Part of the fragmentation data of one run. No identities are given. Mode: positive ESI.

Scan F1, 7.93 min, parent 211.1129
85.0529 : 4; 86.0833 : 19; 98.0434 : 4; 99.0491 : 5
100.0572 : 3; 114.0701 : 2; 138.0302 : 2; 138.1058 : 3
154.0517 : 4; 155.1327 : 3; 164.0807 : 3; 165.0433 : 2
172.0624 : 3; 183.1217 : 12; 192.1257 : 2; 194.0840 : 4
195.0500 : 2; 211.1128 : 100

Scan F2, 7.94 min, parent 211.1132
86.0311 : 3; 86.0866 : 12; 87.0846 : 2; 94.0508 : 2
98.0444 : 10; 110.0409 : 2; 114.0362 : 2; 114.0751 : 2
115.0779 : 2; 127.0696 : 2; 139.1126 : 3; 141.0770 : 2
142.9423 : 2; 150.1093 : 2; 152.0445 : 2; 154.0586 : 3
155.0554 : 2; 157.0722 : 1; 166.0994 : 1; 183.1210 : 5
194.0989 : 3; 211.1127 : 100

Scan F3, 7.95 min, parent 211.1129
75.9132 : 1; 84.0303 : 2; 86.0834 : 16; 91.0352 : 2
98.0432 : 5; 98.0834 : 3; 114.0767 : 3; 125.0565 : 1
129.0855 : 2; 136.9708 : 2; 138.1072 : 7; 140.1299 : 2
153.0380 : 3; 154.0353 : 2; 154.0569 : 3; 167.0519 : 2
169.0655 : 2; 183.1227 : 6; 192.0746 : 2; 193.0458 : 2
193.1067 : 2; 211.1131 : 100

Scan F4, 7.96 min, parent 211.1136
86.0831 : 20; 98.0456 : 15; 110.0435 : 2; 114.0729 : 3
115.0750 : 3; 124.0582 : 3; 127.0685 : 2; 138.1069 : 3
140.0248 : 2; 141.1131 : 2; 154.0550 : 4; 155.0531 : 3
165.0710 : 1; 167.0332 : 2; 170.1640 : 3; 183.1246 : 7
211.1132 : 100

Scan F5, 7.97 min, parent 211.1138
86.0823 : 14; 87.0866 : 2; 98.0477 : 5; 99.0472 : 2
114.0750 : 1; 138.1075 : 6; 140.1204 : 2; 154.0506 : 4
155.1288 : 2; 166.0981 : 1; 183.1214 : 10; 185.1445 : 2
211.1129 : 100

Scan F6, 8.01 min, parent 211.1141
86.0829 : 16; 98.0205 : 2; 98.0478 : 7; 114.0714 : 2
119.0316 : 1; 127.0672 : 2; 138.1095 : 4; 150.0768 : 2
153.0977 : 2; 154.0349 : 2; 155.1354 : 2; 168.0528 : 2
168.1225 : 3; 183.1220 : 10; 198.0894 : 1; 211.1142 : 100

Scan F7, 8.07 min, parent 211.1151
83.0688 : 4; 86.0833 : 39; 87.0829 : 3; 98.0456 : 15
114.0386 : 3; 114.0767 : 6; 115.0718 : 4; 138.1075 : 3
139.1116 : 4; 154.0548 : 14; 154.1115 : 3; 155.1247 : 3
166.1029 : 4; 172.9688 : 3; 183.1227 : 5; 184.1236 : 4
190.9975 : 2; 211.1150 : 100

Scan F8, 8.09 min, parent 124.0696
105.0502 : 3; 124.0693 : 100

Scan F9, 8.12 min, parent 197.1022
98.0454 : 4; 120.0647 : 4; 124.0984 : 6; 126.0640 : 2
132.0702 : 3; 141.1138 : 6; 154.0526 : 15; 169.1114 : 10
170.1104 : 3; 178.0588 : 2; 194.9394 : 1; 195.0836 : 2
197.1014 : 100

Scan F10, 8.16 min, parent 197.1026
98.0435 : 5; 100.0603 : 3; 109.0907 : 3; 110.0421 : 1
112.0122 : 2; 117.0376 : 2; 127.9232 : 2; 130.0168 : 2
137.0550 : 1; 139.9693 : 2; 141.1159 : 2; 154.0517 : 3
163.0387 : 2; 169.1094 : 10; 173.9526 : 3; 195.0903 : 2
197.1019 : 100

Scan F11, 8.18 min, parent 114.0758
95.0464 : 10; 96.0679 : 8; 98.9977 : 4; 107.9975 : 29
114.0755 : 100

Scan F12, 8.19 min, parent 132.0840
86.0839 : 100; 88.9862 : 11; 97.9943 : 14; 111.0057 : 26
113.0074 : 8; 115.9477 : 11; 132.0863 : 12

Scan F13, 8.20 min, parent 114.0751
74.9255 : 12; 96.0653 : 8; 114.0767 : 100

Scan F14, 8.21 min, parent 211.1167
86.0840 : 33; 98.0478 : 16; 114.0785 : 7; 136.0815 : 2
136.0948 : 2; 138.1109 : 3; 140.1237 : 2; 153.0471 : 3
154.0462 : 4; 183.1251 : 9; 184.1299 : 3; 192.0764 : 4
195.0964 : 2; 211.1179 : 100

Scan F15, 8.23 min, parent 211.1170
86.0841 : 29; 97.0531 : 3; 98.0468 : 9; 138.1046 : 3
154.0536 : 5; 155.1384 : 7; 165.1212 : 1; 167.1084 : 3
168.1204 : 1; 183.1256 : 6; 185.1302 : 1; 193.0565 : 2
195.0444 : 2; 195.0676 : 4; 196.0707 : 2; 211.1173 : 100

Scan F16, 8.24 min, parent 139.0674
109.0568 : 8; 112.0440 : 7; 116.9569 : 7; 121.0601 : 38
122.0581 : 7; 139.0692 : 100

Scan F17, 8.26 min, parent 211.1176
84.0703 : 2; 86.0851 : 19; 87.0893 : 6; 98.0468 : 6
114.0738 : 5; 114.1129 : 2; 138.1167 : 3; 140.1190 : 2
154.0540 : 4; 169.0664 : 2; 183.1299 : 6; 185.1467 : 2
194.0935 : 2; 209.1011 : 1; 211.1181 : 100

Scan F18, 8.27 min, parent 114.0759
96.0314 : 7; 98.9891 : 4; 108.9966 : 15; 114.0753 : 100

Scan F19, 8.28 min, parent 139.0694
79.0109 : 10; 96.0561 : 10; 109.0605 : 5; 115.9495 : 8
121.0602 : 38; 123.0565 : 14; 139.0683 : 100

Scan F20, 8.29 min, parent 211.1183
82.0539 : 3; 86.0845 : 24; 98.0486 : 18; 99.0468 : 1
114.0773 : 3; 138.1095 : 3; 153.1443 : 2; 154.0521 : 5
155.0546 : 1; 155.1337 : 6; 156.0993 : 2; 158.0409 : 2
164.0275 : 2; 175.0969 : 1; 183.1281 : 13; 183.8004 : 1
211.1174 : 100

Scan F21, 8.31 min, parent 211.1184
82.0558 : 3; 86.0854 : 12; 98.0489 : 9; 99.0484 : 1
114.0732 : 7; 137.0551 : 2; 138.1068 : 5; 140.0675 : 2
150.0358 : 2; 151.0659 : 2; 154.0543 : 5; 155.0383 : 1
155.1294 : 1; 156.0842 : 2; 165.0444 : 1; 183.1270 : 7
185.1351 : 1; 193.1160 : 2; 194.0554 : 1; 194.0947 : 5
211.1185 : 100

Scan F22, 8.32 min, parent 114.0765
89.9879 : 5; 92.9319 : 7; 98.9921 : 7; 99.9941 : 8
107.9963 : 6; 108.9985 : 6; 110.9890 : 5; 114.0759 : 100

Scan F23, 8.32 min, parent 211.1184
86.0863 : 12; 98.0480 : 9; 105.0148 : 2; 108.0666 : 3
114.0720 : 4; 125.0454 : 2; 128.0426 : 2; 138.1100 : 5
139.1123 : 3; 141.0831 : 3; 154.0474 : 2; 154.0651 : 2
155.0656 : 1; 155.1386 : 2; 156.1378 : 2; 166.1020 : 2
167.1034 : 2; 168.0443 : 4; 182.9409 : 2; 183.1252 : 5
185.1166 : 1; 185.1391 : 2; 190.9835 : 1; 192.0756 : 1
211.1183 : 100

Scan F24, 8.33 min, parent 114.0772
74.9262 : 6; 98.9928 : 8; 107.9985 : 14; 109.0014 : 5
114.0773 : 100

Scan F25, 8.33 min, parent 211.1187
83.0763 : 2; 84.0684 : 2; 86.0861 : 19; 87.0834 : 2
97.0439 : 2; 98.0487 : 10; 110.0441 : 2; 113.0532 : 2
114.0769 : 2; 126.0225 : 1; 126.0576 : 1; 135.0953 : 2
138.1122 : 2; 146.9378 : 2; 154.0521 : 5; 155.1353 : 1
171.0928 : 2; 183.1242 : 7; 184.1296 : 2; 193.0853 : 2
209.1019 : 2; 211.1184 : 100

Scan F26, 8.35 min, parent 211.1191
81.0221 : 1; 86.0844 : 11; 87.0877 : 2; 92.8885 : 1
98.0465 : 5; 114.0785 : 2; 115.0718 : 1; 119.0721 : 1
123.0633 : 2; 126.0420 : 2; 126.0722 : 1; 127.0695 : 2
128.0528 : 1; 138.1124 : 4; 154.0515 : 3; 155.0578 : 1
155.1331 : 3; 165.1190 : 1; 166.1037 : 1; 168.1373 : 2
183.1272 : 5; 184.1254 : 1; 194.1111 : 1; 195.0638 : 1
204.0808 : 2; 211.1188 : 100

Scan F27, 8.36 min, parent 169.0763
82.0537 : 6; 98.0465 : 10; 99.0415 : 9; 107.0673 : 7
125.0911 : 6; 150.0876 : 12; 152.0182 : 11; 169.0769 : 100

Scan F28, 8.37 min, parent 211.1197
86.0861 : 17; 97.0848 : 3; 98.0494 : 13; 114.0767 : 8
115.0366 : 2; 117.0355 : 3; 125.0512 : 3; 126.0666 : 3
137.0614 : 4; 138.0370 : 4; 138.1155 : 4; 154.0475 : 6
155.1282 : 2; 168.0471 : 2; 176.0501 : 4; 183.0639 : 4
183.1322 : 7; 184.1359 : 3; 185.1412 : 2; 194.0697 : 3
211.1188 : 100

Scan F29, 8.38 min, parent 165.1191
91.0406 : 6; 93.0324 : 6; 95.0485 : 9; 120.0664 : 39
121.0673 : 5; 123.0763 : 5; 124.0722 : 17; 131.0333 : 3
137.0908 : 4; 139.1077 : 4; 149.0392 : 11; 150.0416 : 5
150.0986 : 3; 165.1192 : 100

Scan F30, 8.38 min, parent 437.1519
116.0614 : 2; 119.0336 : 1; 135.1079 : 2; 136.0581 : 19
147.0934 : 2; 192.9648 : 1; 197.0899 : 1; 203.0787 : 100
204.0817 : 13; 205.0816 : 3; 207.0896 : 22; 208.0794 : 3
211.1090 : 1; 221.0815 : 2; 229.1250 : 2; 235.0797 : 3
244.1011 : 1; 267.0520 : 2; 267.0810 : 2; 268.0452 : 1
268.0866 : 1; 279.0233 : 1; 298.1208 : 1; 326.1687 : 2
332.1240 : 2; 366.1106 : 3; 367.1228 : 1; 393.9130 : 2
437.1516 : 2

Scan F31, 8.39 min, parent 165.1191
83.0515 : 9; 95.0414 : 3; 105.0571 : 5; 120.0656 : 61
123.0760 : 15; 124.0710 : 10; 124.9489 : 7; 133.0617 : 5
135.0781 : 6; 138.0404 : 6; 139.0669 : 7; 139.1235 : 8
149.0360 : 5; 165.1214 : 100

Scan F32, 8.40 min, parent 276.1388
84.0709 : 33; 88.0611 : 11; 91.0440 : 13; 105.0513 : 10
106.0757 : 10; 107.0354 : 10; 112.0635 : 7; 120.0674 : 48
129.0848 : 14; 134.0243 : 9; 136.0247 : 8; 146.0813 : 6
165.0342 : 6; 167.0635 : 11; 186.1060 : 10; 200.0886 : 8
204.0620 : 8; 214.1067 : 11; 220.0607 : 10; 231.1159 : 11
232.0970 : 11; 258.1239 : 8; 259.1142 : 79; 260.1163 : 34
261.0608 : 7; 274.2449 : 56; 276.1365 : 100

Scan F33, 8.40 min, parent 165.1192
83.0445 : 5; 91.0457 : 6; 95.0497 : 15; 96.0432 : 4
103.0417 : 5; 108.0570 : 3; 120.0669 : 46; 120.1039 : 6
121.0723 : 5; 121.9764 : 2; 122.0706 : 5; 123.0856 : 5
124.0736 : 17; 131.0428 : 5; 135.0767 : 5; 139.1063 : 5
146.0472 : 5; 147.0826 : 4; 149.0463 : 3; 162.0891 : 4
165.1206 : 100

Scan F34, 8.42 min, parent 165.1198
91.0393 : 3; 95.0489 : 20; 96.0503 : 3; 103.0444 : 3
104.0457 : 2; 107.0399 : 2; 110.0599 : 2; 120.0659 : 38
121.0637 : 4; 122.0714 : 2; 123.0728 : 6; 124.0729 : 5
125.0514 : 4; 131.0328 : 7; 135.0802 : 3; 139.1107 : 6
149.0412 : 3; 165.1193 : 100

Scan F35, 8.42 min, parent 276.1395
84.0728 : 4; 86.0871 : 7; 90.9015 : 5; 91.0424 : 13
104.0426 : 6; 110.0534 : 4; 112.0674 : 8; 113.0203 : 5
116.0579 : 7; 119.0595 : 4; 120.0678 : 27; 121.0747 : 6
129.0865 : 10; 130.0500 : 18; 136.0600 : 16; 144.0615 : 5
159.0981 : 6; 166.0396 : 5; 173.0869 : 5; 175.0654 : 25
183.0897 : 9; 185.1492 : 8; 185.8472 : 4; 188.0336 : 6
198.9450 : 5; 221.0927 : 5; 226.1336 : 8; 231.0537 : 4
231.1279 : 9; 232.0880 : 6; 233.1243 : 5; 257.2403 : 6
259.1145 : 100; 260.1123 : 14; 274.2442 : 33; 276.1393 : 64

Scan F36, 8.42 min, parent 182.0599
83.0493 : 5; 95.0569 : 7; 99.0410 : 3; 108.0403 : 4
110.0445 : 7; 110.0610 : 5; 111.0866 : 2; 115.0442 : 6
123.0289 : 5; 123.0742 : 8; 124.0473 : 5; 126.0386 : 7
139.0654 : 4; 140.0538 : 4; 153.1208 : 24; 155.0920 : 5
156.0144 : 5; 156.0394 : 5; 164.0511 : 31; 166.0296 : 4
182.0613 : 100

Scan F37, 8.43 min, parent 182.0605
85.0658 : 7; 110.0514 : 6; 121.0615 : 7; 125.0609 : 7
125.0805 : 7; 135.0705 : 6; 137.0601 : 8; 138.0485 : 7
139.0695 : 6; 140.0582 : 13; 152.0806 : 10; 153.1250 : 10
154.1182 : 12; 164.0418 : 25; 165.0548 : 8; 166.0589 : 6
182.0627 : 100

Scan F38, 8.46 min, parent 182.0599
99.0411 : 6; 110.0574 : 5; 110.0850 : 5; 117.0471 : 8
121.0615 : 5; 125.0520 : 8; 125.0812 : 6; 138.0455 : 4
140.0553 : 18; 153.0866 : 4; 153.1183 : 20; 155.0876 : 7
156.0491 : 9; 157.0479 : 5; 164.0488 : 25; 164.0678 : 8
165.0591 : 12; 167.0988 : 7; 176.9177 : 10; 182.0604 : 100

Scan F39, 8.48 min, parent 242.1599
83.0376 : 4; 84.0779 : 8; 85.0262 : 15; 86.0303 : 3
86.0876 : 4; 97.0511 : 4; 110.0608 : 8; 112.0626 : 4
113.0191 : 12; 115.0735 : 5; 120.0652 : 13; 124.0244 : 9
125.0587 : 6; 128.0908 : 4; 129.0869 : 7; 141.0815 : 6
147.1020 : 5; 148.0434 : 5; 151.1014 : 3; 152.1254 : 10
154.0439 : 3; 169.0405 : 7; 181.0770 : 37; 185.1468 : 8
193.1133 : 4; 194.1083 : 8; 197.1438 : 5; 199.1261 : 4
201.1047 : 10; 215.1196 : 9; 225.1004 : 4; 225.1373 : 60
226.1569 : 5; 227.0586 : 5; 238.8490 : 7; 242.1582 : 100

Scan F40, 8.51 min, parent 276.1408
80.9378 : 8; 84.0707 : 18; 91.0437 : 16; 97.0620 : 8
102.0385 : 6; 107.9580 : 7; 112.0611 : 12; 120.0667 : 25
121.0731 : 14; 122.0560 : 16; 129.0926 : 6; 130.0480 : 5
130.0679 : 7; 147.0767 : 5; 157.0574 : 7; 160.9989 : 7
174.0317 : 6; 175.0666 : 9; 176.0655 : 6; 186.1044 : 8
187.0865 : 7; 187.9656 : 5; 188.0709 : 6; 214.0963 : 8
219.0551 : 5; 231.0882 : 5; 233.0663 : 11; 235.0934 : 6
258.1241 : 7; 259.1151 : 82; 260.1219 : 13; 260.1468 : 5
261.0871 : 8; 274.2162 : 5; 274.2458 : 64; 276.1429 : 100

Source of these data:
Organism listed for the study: Escherichia coli
Instrument: maXis 4G
Preparation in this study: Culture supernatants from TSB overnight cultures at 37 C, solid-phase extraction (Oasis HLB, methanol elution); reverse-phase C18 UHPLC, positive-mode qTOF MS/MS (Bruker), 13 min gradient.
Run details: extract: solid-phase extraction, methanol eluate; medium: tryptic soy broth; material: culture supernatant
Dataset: AMG Bloom Attack
Keywords: bacteria, cultures, bloom
MassIVE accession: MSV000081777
